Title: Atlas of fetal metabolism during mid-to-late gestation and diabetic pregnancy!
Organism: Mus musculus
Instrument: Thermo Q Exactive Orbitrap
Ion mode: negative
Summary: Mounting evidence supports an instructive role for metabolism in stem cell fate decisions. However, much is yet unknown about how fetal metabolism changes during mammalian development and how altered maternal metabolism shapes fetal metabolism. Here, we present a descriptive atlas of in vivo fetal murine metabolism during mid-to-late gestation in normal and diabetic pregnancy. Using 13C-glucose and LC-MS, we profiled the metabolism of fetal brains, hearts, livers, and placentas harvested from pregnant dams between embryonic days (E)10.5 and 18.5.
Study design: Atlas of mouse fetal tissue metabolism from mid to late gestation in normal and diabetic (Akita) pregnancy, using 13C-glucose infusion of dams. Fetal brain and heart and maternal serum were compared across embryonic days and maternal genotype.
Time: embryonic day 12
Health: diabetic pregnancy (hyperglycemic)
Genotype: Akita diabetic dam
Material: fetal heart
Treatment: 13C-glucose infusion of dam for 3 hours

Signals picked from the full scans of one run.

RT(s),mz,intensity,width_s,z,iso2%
26,167.0519,2.9e4,20,-,-
30,197.9560,9.6e3,55,-,-
36,183.0274,7.8e4,13,-,-
36,184.9512,3.9e4,58,-,-
36,167.0519,2.7e4,17,-,-
36,182.9234,1.1e4,44,-,-
36,244.1692,9.7e3,51,-,-
43,182.9808,3.3e4,54,-,-
43,184.9885,3.1e4,37,-,-
47,166.0773,2.7e4,34,-,-
50,182.9946,4.9e4,43,-,-
50,184.9711,1.1e4,34,-,-
50,505.0853,1.0e4,30,-,-
53,106.9420,2.1e4,47,-,-
53,103.9184,1.5e4,64,-,-
53,166.0812,1.3e4,20,-,-
53,314.0053,9.3e3,37,-,-
57,79.9553,4.4e4,48,-,-
57,105.9342,1.1e4,37,-,-
60,182.9275,3.9e4,37,-,-
60,184.9241,1.5e4,27,-,-
60,241.0705,9.6e3,65,-,-
67,166.0463,2.7e4,30,-,-
67,195.0495,9.1e3,47,-,-
70,167.0521,3.0e4,23,-,-
74,183.0276,4.9e4,23,-,-
74,185.0271,1.7e4,55,-,-
83,865.4999,2.2e5,17,-,-
86,77.5891,2.4e5,19,-,-
86,311.1420,2.3e5,11,-,-
86,465.3017,1.7e5,9,-,-
89,77.4766,2.2e5,17,-,-
89,527.2615,1.8e5,25,-,-
89,79.9548,1.3e5,19,-,-
91,547.1328,2.5e5,19,-,-
91,121.5716,2.1e5,22,-,-
91,249.1485,2.0e5,17,-,-
94,91.2419,2.1e5,19,-,-
94,347.2784,2.0e5,16,-,-
94,401.1984,1.8e5,17,-,-
97,272.0952,2.3e5,14,-,-
97,119.0485,2.2e5,16,-,-
97,397.2236,2.2e5,17,-,-
97,299.0244,2.0e5,14,-,-
100,460.1582,2.5e5,22,-,-
100,229.1794,2.5e5,14,-,-
100,235.1690,2.4e5,44,-,-
100,524.2957,2.3e5,16,-,-
100,251.1388,2.0e5,14,-,-
100,395.2423,1.9e5,30,-,-
100,97.0278,1.5e5,14,-,-
102,323.2684,2.4e5,19,-,-
102,298.2738,2.1e5,14,-,-
102,436.2803,2.0e5,14,-,-
102,197.1167,2.0e5,16,-,-
105,348.2290,2.5e5,16,-,-
105,398.3253,2.4e5,22,-,-
105,273.1695,2.3e5,19,-,-
105,91.2427,2.2e5,14,-,-
105,362.2085,2.0e5,14,-,-
105,478.2909,1.5e5,22,-,-
108,452.2755,2.6e5,25,-,-
108,201.1480,2.4e5,22,-,-
108,358.1853,2.4e5,14,-,-
108,150.9466,2.3e5,14,-,-
108,249.1691,2.3e5,14,-,-
108,277.1429,2.3e5,33,-,-
108,225.1116,1.8e5,22,-,-
108,182.9349,1.5e5,49,-,-
110,208.1327,2.3e5,22,-,-
110,292.1210,2.2e5,16,-,-
110,364.2241,2.1e5,11,-,-
110,458.3096,2.1e5,11,-,-
110,285.1326,1.9e5,22,-,-
110,153.0904,1.5e5,19,-,-
113,342.2267,2.4e5,19,-,-
113,241.1066,1.9e5,11,-,-
113,285.1689,1.4e5,16,-,-
113,182.9539,1.3e5,14,-,-
116,175.0959,2.5e5,11,-,-
116,183.1009,2.3e5,16,-,-
116,257.1379,2.3e5,19,-,-
116,211.0960,1.8e5,16,-,-
116,243.1224,1.8e5,14,-,-
116,239.1387,1.7e5,164,-,-
116,188.1276,1.7e5,8,-,-
116,213.0754,1.6e5,11,-,-
116,259.1172,1.6e5,25,-,-
116,197.0803,1.4e5,14,-,-
119,261.1333,2.3e5,17,-,-
119,228.1228,2.2e5,8,-,-
119,231.1222,2.2e5,11,-,-
119,201.0752,2.1e5,14,-,-
119,215.0910,2.0e5,8,-,-
119,127.0383,1.9e5,14,-,-
119,288.0900,1.6e5,8,-,-
119,283.0810,1.6e5,8,-,-
119,223.1437,1.5e5,8,-,-
121,171.0104,1.7e5,17,-,-
124,188.0912,2.4e5,42,-,-
